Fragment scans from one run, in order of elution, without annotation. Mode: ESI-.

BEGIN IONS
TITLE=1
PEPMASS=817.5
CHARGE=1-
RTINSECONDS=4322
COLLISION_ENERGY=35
283.1 5
537.4 100
561.4 41
729.2 5
743.4 8
745.1 7
753.1 5
757.1 7
773.2 7
775.6 6
779.6 5
795.2 5
799.2 5
817.6 5
END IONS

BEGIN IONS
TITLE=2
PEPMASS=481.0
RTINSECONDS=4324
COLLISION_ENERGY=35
168.9 51
219.2 11
245.1 42
254.4 8
266.9 13
281.0 100
309.9 12
320.1 15
328.9 12
331.1 37
341.2 10
351.7 11
372.8 12
383.3 17
421.4 11
422.1 15
423.6 9
434.3 30
435.2 42
437.3 36
445.5 20
447.1 9
453.4 8
457.0 24
461.1 33
462.8 91
463.8 18
481.0 11
END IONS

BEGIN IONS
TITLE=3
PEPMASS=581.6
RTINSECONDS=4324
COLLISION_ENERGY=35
169.1 11
269.2 24
281.1 100
285.1 8
293.3 9
319.1 29
320.1 10
331.1 75
361.3 8
381.1 23
395.9 7
431.2 25
435.3 23
464.9 10
495.1 8
502.6 8
512.4 7
513.2 10
517.1 11
534.4 23
535.3 8
537.4 16
545.2 20
546.2 10
562.2 9
563.1 17
564.1 6
564.7 9
END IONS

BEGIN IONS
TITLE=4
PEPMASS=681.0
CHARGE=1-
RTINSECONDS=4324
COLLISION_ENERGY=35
219.3 51
239.2 34
380.9 62
404.2 41
415.7 62
427.0 22
431.0 79
457.4 49
465.4 28
475.3 20
482.9 70
495.6 36
534.0 21
550.7 44
555.7 47
582.3 30
601.6 52
622.7 23
637.0 63
637.9 47
643.1 53
644.3 51
659.0 24
662.0 22
662.8 100
663.7 85
667.2 58
671.6 43
END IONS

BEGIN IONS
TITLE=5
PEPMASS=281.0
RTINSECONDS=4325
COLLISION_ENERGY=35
96.8 5
167.1 6
193.3 5
221.1 6
234.9 5
237.2 83
245.0 4
253.1 5
262.5 12
263.2 58
264.0 8
265.1 100
281.0 16
END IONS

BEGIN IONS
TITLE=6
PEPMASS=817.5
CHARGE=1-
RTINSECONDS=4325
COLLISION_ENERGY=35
279.3 12
404.4 11
491.1 5
537.4 100
555.0 8
561.2 57
562.3 9
629.0 5
668.4 7
753.2 4
771.9 15
780.7 5
781.5 6
793.7 18
796.5 16
797.2 5
798.9 37
800.4 8
802.2 7
END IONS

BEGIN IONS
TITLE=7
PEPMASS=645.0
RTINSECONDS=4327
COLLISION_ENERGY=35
581.1 100
601.1 5
END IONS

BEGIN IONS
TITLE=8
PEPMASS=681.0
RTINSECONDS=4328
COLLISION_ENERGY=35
255.2 39
281.2 100
319.1 15
321.2 12
403.8 11
420.7 69
478.1 13
480.3 11
481.2 22
570.8 14
576.3 68
584.6 17
589.5 23
591.7 18
595.4 25
603.1 31
620.5 20
621.2 41
622.2 16
623.3 36
635.9 17
642.1 17
644.5 57
657.9 15
661.0 53
661.8 34
662.8 55
663.5 40
END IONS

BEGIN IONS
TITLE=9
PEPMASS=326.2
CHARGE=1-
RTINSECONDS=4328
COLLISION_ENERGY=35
182.9 82
184.1 100
185.1 64
186.0 14
198.9 5
261.4 16
262.1 7
263.3 6
279.2 6
281.4 6
282.4 10
297.5 6
307.3 16
308.3 29
309.3 10
326.4 84
END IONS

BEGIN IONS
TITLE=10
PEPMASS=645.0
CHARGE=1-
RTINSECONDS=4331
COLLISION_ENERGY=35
581.1 100
END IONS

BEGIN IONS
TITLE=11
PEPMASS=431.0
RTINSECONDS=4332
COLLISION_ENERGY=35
169.0 46
201.1 15
230.9 26
243.1 17
255.2 21
281.2 55
286.1 11
317.4 18
325.2 14
326.2 13
339.0 12
340.2 16
357.2 15
359.1 21
384.3 25
385.2 20
386.6 46
387.5 50
389.6 11
394.2 21
398.1 23
399.4 14
401.2 19
403.4 28
412.2 51
413.2 100
415.0 18
431.2 17
END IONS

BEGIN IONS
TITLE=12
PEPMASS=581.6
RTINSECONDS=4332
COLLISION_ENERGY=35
168.9 41
211.3 18
269.1 39
281.1 57
282.0 21
319.1 67
331.1 62
332.1 18
381.2 100
382.1 43
394.5 20
431.0 77
465.5 14
485.5 30
491.5 20
496.2 20
512.8 15
516.9 15
535.0 29
537.7 28
539.2 48
545.5 14
550.2 33
552.3 25
561.1 15
563.9 90
564.6 14
581.3 55
END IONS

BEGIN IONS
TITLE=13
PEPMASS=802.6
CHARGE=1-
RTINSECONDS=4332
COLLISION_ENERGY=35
522.4 6
537.1 4
586.0 4
638.9 9
718.1 5
741.4 14
742.5 100
755.3 4
756.3 23
758.2 9
END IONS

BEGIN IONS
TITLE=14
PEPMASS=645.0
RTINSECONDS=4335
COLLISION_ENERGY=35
581.0 100
END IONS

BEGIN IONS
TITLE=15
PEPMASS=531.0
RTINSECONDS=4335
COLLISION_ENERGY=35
202.0 16
219.2 26
230.1 19
257.4 27
269.1 36
281.0 84
306.3 14
323.2 19
325.0 14
331.2 100
332.2 22
333.4 13
362.0 22
380.3 58
381.0 79
384.9 19
434.3 46
468.1 13
471.6 15
484.2 13
485.2 28
486.2 30
487.2 54
491.3 22
492.3 19
494.9 23
500.3 16
512.8 43
END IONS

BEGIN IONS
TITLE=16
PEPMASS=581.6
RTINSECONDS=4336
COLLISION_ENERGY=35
218.9 16
255.3 13
256.2 5
269.0 14
280.9 100
282.0 6
315.6 5
319.2 10
331.1 55
368.0 10
379.1 7
381.0 50
427.5 6
441.2 4
477.3 4
481.4 5
482.2 4
485.2 6
499.6 8
513.6 7
523.3 11
535.3 60
536.0 5
537.8 24
547.2 5
554.0 5
561.2 11
563.9 14
END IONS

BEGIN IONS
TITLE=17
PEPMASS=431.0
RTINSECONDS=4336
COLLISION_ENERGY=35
159.0 11
169.1 64
187.3 11
203.3 14
205.2 11
217.9 10
231.2 11
241.2 42
269.2 15
281.1 50
307.3 18
355.9 12
356.8 12
357.6 14
359.1 30
369.6 10
373.4 30
384.3 18
385.2 49
386.4 37
387.0 14
391.1 24
397.4 25
402.9 16
412.3 63
413.3 100
416.4 16
431.3 25
END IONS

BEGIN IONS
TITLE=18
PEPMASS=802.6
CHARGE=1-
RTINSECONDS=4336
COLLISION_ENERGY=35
458.4 5
472.3 15
575.5 10
583.2 4
650.9 5
691.3 11
693.9 13
712.6 6
714.2 8
733.9 4
739.6 5
742.2 100
742.8 62
755.8 8
756.6 19
775.0 18
783.9 6
END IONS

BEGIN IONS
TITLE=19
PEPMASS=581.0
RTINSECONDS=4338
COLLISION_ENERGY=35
169.0 32
263.1 10
269.0 38
281.2 78
310.1 8
318.9 17
331.0 100
341.4 13
379.3 10
381.0 91
431.3 28
444.5 15
485.1 7
491.5 9
492.3 7
494.7 7
507.9 19
513.1 18
519.3 13
521.1 11
522.4 9
526.9 9
534.3 34
535.2 35
536.4 34
544.6 10
562.6 18
563.4 27
END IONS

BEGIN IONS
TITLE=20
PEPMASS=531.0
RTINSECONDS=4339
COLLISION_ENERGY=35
148.9 10
202.0 15
230.0 34
231.1 18
240.0 10
281.0 100
282.0 20
324.4 10
331.0 91
357.2 14
380.9 14
384.4 15
399.1 13
418.3 19
434.3 28
443.3 23
463.0 21
468.3 23
485.1 35
486.1 60
487.3 85
494.3 22
495.2 16
501.2 38
511.0 19
512.1 59
512.8 14
513.7 24
END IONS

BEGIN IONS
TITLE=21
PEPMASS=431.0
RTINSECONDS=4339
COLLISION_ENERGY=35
138.9 11
142.9 11
169.1 35
257.0 17
281.1 81
282.9 14
285.2 18
300.2 42
331.5 22
340.2 12
345.1 17
363.1 14
364.3 21
368.4 13
371.4 14
384.1 49
385.1 51
386.0 32
387.2 80
388.7 11
392.2 13
393.4 27
395.3 31
403.0 22
412.4 100
413.2 59
414.1 14
415.5 14
END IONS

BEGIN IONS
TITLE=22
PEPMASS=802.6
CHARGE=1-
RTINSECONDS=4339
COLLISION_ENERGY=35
255.3 6
411.7 6
449.2 6
470.9 23
519.5 5
541.1 6
726.7 5
730.0 5
739.4 6
742.4 100
756.4 38
758.1 15
775.4 13
785.4 4
787.3 10
END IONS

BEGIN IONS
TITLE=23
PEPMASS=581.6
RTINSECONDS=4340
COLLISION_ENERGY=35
169.1 8
219.2 20
269.2 17
281.1 76
319.0 18
331.1 91
331.9 10
333.1 13
381.0 100
382.3 20
391.4 6
410.8 13
413.2 9
431.0 7
492.3 16
506.2 7
507.8 7
521.2 6
523.1 23
534.4 17
535.2 38
536.0 9
537.3 24
541.1 16
545.1 28
561.1 22
563.4 40
564.4 7
END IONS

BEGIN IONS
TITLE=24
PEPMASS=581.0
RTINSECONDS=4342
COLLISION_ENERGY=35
169.1 19
219.0 21
267.2 11
269.2 17
281.1 100
319.0 30
331.1 67
355.4 8
373.3 10
381.0 28
382.1 10
413.2 7
431.1 9
432.1 18
451.5 7
462.4 11
484.3 9
490.1 10
492.2 8
519.6 18
521.0 9
534.3 57
535.2 11
536.6 12
537.3 10
552.0 15
563.2 30
571.2 16
END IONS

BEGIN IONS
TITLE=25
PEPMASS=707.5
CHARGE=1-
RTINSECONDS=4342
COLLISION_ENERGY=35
277.1 52
279.3 100
445.3 11
447.3 20
454.5 4
505.7 8
549.6 8
584.8 10
592.8 6
632.9 15
639.3 10
642.0 5
660.8 6
670.8 5
671.4 8
END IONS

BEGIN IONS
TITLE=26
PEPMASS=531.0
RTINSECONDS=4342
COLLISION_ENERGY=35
158.1 14
173.4 20
202.0 26
218.9 9
269.0 9
281.1 62
321.0 8
331.1 37
380.0 18
381.0 21
387.1 8
435.4 30
441.1 20
442.2 17
454.8 11
459.3 9
470.5 9
472.1 8
484.0 28
485.5 28
486.1 100
487.1 31
493.3 20
494.3 65
495.3 36
511.5 10
512.4 50
514.2 9
END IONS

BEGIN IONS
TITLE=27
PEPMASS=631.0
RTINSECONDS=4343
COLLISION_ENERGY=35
201.0 12
234.9 19
301.2 10
303.4 30
319.3 10
381.0 31
407.3 14
418.4 7
429.2 34
450.4 21
453.8 9
531.3 8
541.4 23
557.0 31
557.7 23
563.1 58
574.7 12
584.2 61
585.2 16
587.4 43
594.8 8
595.4 21
603.1 37
611.0 14
612.6 100
613.3 25
END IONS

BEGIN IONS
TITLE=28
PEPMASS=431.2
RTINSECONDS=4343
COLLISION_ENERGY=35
169.0 54
175.1 8
219.2 8
231.0 7
233.3 8
259.4 10
263.0 9
275.0 6
281.0 56
282.4 10
283.3 10
286.0 10
311.2 11
327.2 8
329.3 11
336.6 7
345.1 14
352.5 10
370.3 20
371.4 13
372.8 17
384.9 38
391.1 10
395.1 12
412.5 100
413.3 34
415.1 8
422.6 9
END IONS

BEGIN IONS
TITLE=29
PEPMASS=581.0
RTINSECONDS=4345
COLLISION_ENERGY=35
219.1 22
222.0 17
230.8 13
269.0 20
281.0 100
304.9 9
319.2 45
323.3 17
331.0 34
381.0 100
383.1 9
429.4 11
431.2 18
484.2 11
489.2 14
490.2 14
505.4 16
507.3 21
513.3 20
522.5 9
534.2 94
535.2 21
536.5 12
542.2 29
553.4 10
560.9 46
562.4 17
564.3 17
END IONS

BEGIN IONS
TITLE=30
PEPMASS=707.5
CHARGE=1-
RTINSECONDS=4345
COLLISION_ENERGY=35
277.4 57
279.3 100
445.3 25
447.3 23
475.5 7
477.2 6
639.3 10
663.7 15
666.8 9
670.8 8
684.0 6
687.0 19
688.6 5
707.3 6
END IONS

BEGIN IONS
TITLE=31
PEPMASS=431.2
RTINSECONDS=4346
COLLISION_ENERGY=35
143.1 10
165.1 9
167.1 19
169.0 100
182.9 16
185.1 10
201.0 23
205.2 9
231.1 39
281.2 68
287.3 9
297.6 8
303.2 15
320.9 11
339.2 18
340.8 18
344.1 14
351.3 10
353.4 13
369.4 16
370.3 10
384.6 36
385.3 68
387.2 80
391.1 54
395.5 16
412.2 27
413.3 51
END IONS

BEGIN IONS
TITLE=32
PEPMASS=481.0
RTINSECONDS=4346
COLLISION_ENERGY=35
153.2 16
169.1 29
191.5 15
219.1 66
226.9 11
231.0 17
235.5 12
245.3 56
281.0 81
282.2 20
311.0 15
331.2 100
342.4 12
361.3 17
371.1 11
379.8 18
384.7 14
388.4 21
413.1 15
421.6 18
423.0 11
435.5 54
437.1 42
442.2 9
445.1 29
462.2 42
463.4 78
464.5 20
END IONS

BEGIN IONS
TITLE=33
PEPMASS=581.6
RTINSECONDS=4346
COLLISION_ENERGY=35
169.1 13
219.1 6
269.1 36
273.4 20
281.0 55
319.1 25
331.1 100
332.0 10
339.0 8
341.1 10
381.1 76
425.4 10
431.0 19
469.3 12
484.6 13
491.2 7
493.2 7
501.2 7
514.4 9
518.5 10
523.3 25
527.3 8
535.2 72
537.3 31
545.4 13
547.3 13
563.1 28
565.3 12
END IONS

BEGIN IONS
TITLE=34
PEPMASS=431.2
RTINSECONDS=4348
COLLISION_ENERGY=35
122.2 12
169.0 68
185.2 27
219.5 18
230.9 23
243.1 13
253.2 24
269.5 16
273.1 78
276.9 37
281.1 100
283.2 27
317.3 18
355.5 13
359.1 52
366.8 25
368.1 16
373.3 37
384.2 21
385.3 14
386.3 75
388.4 16
395.3 13
411.0 54
412.7 73
413.5 88
415.6 32
416.4 12
END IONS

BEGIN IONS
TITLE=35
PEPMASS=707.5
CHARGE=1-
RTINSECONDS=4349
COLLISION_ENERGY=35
242.7 5
277.3 72
279.2 100
315.0 5
438.7 4
445.2 8
447.3 16
466.6 6
479.2 7
481.4 5
492.1 7
494.6 4
596.3 5
643.8 6
655.5 5
661.3 5
663.0 8
671.2 17
674.5 6
END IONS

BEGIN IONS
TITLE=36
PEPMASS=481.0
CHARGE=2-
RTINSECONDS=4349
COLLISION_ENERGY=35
161.3 19
169.1 41
219.1 18
231.1 14
242.2 16
243.2 13
277.3 16
281.1 100
331.1 15
351.5 13
367.4 17
371.3 20
375.2 14
387.3 15
401.5 22
419.4 21
420.4 37
434.3 50
435.4 34
437.6 38
442.3 17
444.3 29
445.2 20
452.9 16
461.2 13
463.4 51
464.5 31
480.8 13
END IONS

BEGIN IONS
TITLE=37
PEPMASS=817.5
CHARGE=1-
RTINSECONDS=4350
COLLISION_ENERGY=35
537.4 100
538.3 10
561.4 52
562.3 8
753.0 6
771.4 7
773.2 5
774.0 11
778.3 4
END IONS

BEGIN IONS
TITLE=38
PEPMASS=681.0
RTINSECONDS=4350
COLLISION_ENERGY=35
231.5 36
238.9 27
251.2 22
255.2 18
279.1 25
281.2 23
318.6 33
339.2 20
346.5 26
369.0 20
445.0 29
481.1 63
522.3 19
535.2 30
536.6 14
567.2 19
583.3 25
585.0 14
586.4 46
613.9 34
617.2 74
625.1 15
634.6 47
635.6 32
637.1 19
657.3 22
661.3 100
662.6 33
END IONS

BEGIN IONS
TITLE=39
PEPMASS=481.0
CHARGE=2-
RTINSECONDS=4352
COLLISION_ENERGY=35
245.1 25
253.0 11
257.3 6
274.3 9
281.0 100
292.5 8
297.2 5
331.1 53
339.4 13
380.3 5
391.6 10
396.3 8
403.6 5
412.2 11
418.1 12
419.4 8
421.4 17
434.1 15
435.1 19
437.0 6
440.9 5
444.3 15
445.2 17
460.9 19
462.2 48
463.3 66
464.3 14
466.2 6
END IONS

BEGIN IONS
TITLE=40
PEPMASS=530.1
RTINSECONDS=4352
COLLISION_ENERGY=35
169.0 7
199.9 5
201.9 25
215.7 4
219.2 4
230.0 25
251.3 6
281.0 15
301.2 5
330.9 16
379.8 16
381.3 5
434.3 8
441.2 7
454.5 5
457.5 7
469.1 9
482.0 5
486.0 100
492.2 12
494.1 7
502.2 6
511.4 19
512.5 5
515.2 6
END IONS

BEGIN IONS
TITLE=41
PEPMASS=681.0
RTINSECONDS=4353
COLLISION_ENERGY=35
219.0 43
255.5 100
269.1 19
279.4 29
281.2 51
319.1 29
341.1 29
350.0 21
357.3 49
381.0 50
428.9 61
431.0 55
459.2 21
493.2 21
564.7 33
579.6 19
582.5 67
591.0 21
600.8 36
606.4 21
613.5 28
620.3 35
631.7 33
634.7 36
643.4 86
644.7 21
661.1 29
663.4 44
END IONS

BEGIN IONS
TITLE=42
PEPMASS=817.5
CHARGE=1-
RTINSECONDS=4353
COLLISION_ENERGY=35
268.8 5
423.4 5
537.4 100
538.3 9
561.3 26
562.2 6
670.7 7
726.0 10
729.1 7
753.9 4
766.2 6
771.4 6
773.4 9
798.6 10
END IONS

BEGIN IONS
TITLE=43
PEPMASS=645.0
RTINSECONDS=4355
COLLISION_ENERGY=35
581.0 100
END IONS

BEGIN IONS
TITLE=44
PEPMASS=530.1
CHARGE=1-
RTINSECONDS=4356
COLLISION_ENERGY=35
200.1 9
202.0 21
214.1 4
227.5 4
230.0 27
237.6 6
259.9 14
281.1 10
330.9 31
366.0 7
379.9 15
384.5 8
430.1 6
439.5 7
440.2 5
441.9 16
450.2 12
453.8 6
456.2 5
476.4 10
486.1 100
493.1 5
494.2 7
500.3 6
506.6 9
511.5 9
512.7 4
END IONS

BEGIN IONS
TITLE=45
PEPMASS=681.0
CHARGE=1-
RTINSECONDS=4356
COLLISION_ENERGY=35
263.3 26
275.3 27
281.1 56
330.9 27
381.1 72
394.6 56
412.5 41
423.1 57
431.2 52
445.4 30
491.1 36
529.4 21
530.4 62
531.1 46
551.8 21
573.0 22
584.0 26
591.3 51
600.7 23
601.5 38
612.1 40
617.1 89
634.3 49
635.0 100
636.2 51
637.1 25
644.1 29
647.7 24
END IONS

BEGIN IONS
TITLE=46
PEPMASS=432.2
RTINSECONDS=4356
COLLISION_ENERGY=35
155.3 8
169.0 15
264.1 8
279.1 9
282.2 9
315.5 16
317.4 25
335.8 23
339.1 11
342.1 31
345.4 11
347.2 24
359.7 52
369.0 19
371.4 8
372.6 16
383.2 14
386.3 49
387.2 25
388.4 100
394.0 34
396.2 16
402.4 6
413.4 95
414.3 44
415.1 23
417.5 32
424.8 6
END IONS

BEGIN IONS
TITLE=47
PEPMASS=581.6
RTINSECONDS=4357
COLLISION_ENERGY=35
169.0 10
269.1 15
280.9 93
319.0 40
331.1 100
337.4 10
361.6 10
367.4 20
381.0 71
425.1 26
431.0 16
456.4 16
458.2 9
475.8 13
479.5 12
484.0 11
485.4 13
487.3 11
501.4 13
513.1 10
514.3 11
515.2 16
535.2 49
537.1 24
540.9 13
546.2 10
561.9 21
563.2 23
END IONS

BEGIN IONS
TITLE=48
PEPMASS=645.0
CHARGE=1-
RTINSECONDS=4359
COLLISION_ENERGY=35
581.0 100
END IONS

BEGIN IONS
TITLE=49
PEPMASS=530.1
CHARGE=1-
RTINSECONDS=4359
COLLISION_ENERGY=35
165.2 5
169.2 11
202.0 33
219.4 10
269.1 10
280.9 38
284.7 4
320.0 4
331.0 35
339.4 8
366.3 15
380.0 21
386.2 9
407.1 6
410.2 6
415.3 5
434.1 5
439.5 5
441.6 5
457.0 11
466.5 4
469.4 10
485.3 38
486.2 100
493.6 12
494.5 5
499.7 8
511.4 6
END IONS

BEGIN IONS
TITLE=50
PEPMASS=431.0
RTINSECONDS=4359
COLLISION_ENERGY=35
152.8 14
168.9 100
172.0 12
211.6 16
248.6 15
255.3 21
275.0 11
281.2 45
283.2 25
300.5 19
312.0 11
315.3 28
317.0 11
342.4 20
355.0 11
370.3 12
371.3 34
373.1 38
384.1 21
385.3 41
386.4 41
388.2 13
392.2 20
393.2 35
412.2 76
413.4 62
415.0 18
431.2 23
END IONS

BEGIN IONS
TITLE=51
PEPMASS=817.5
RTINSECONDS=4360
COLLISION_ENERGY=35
429.1 6
504.6 4
537.4 100
538.3 8
539.0 5
561.3 45
562.5 5
579.4 10
618.2 4
634.4 5
728.8 4
738.1 7
746.3 4
750.9 5
770.7 6
771.6 10
779.1 12
799.6 5
END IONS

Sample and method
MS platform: LTQ-FT (Thermo Fisher Scientific)
Sample: a blank or control run
Project: LC-MS analysis of parsley
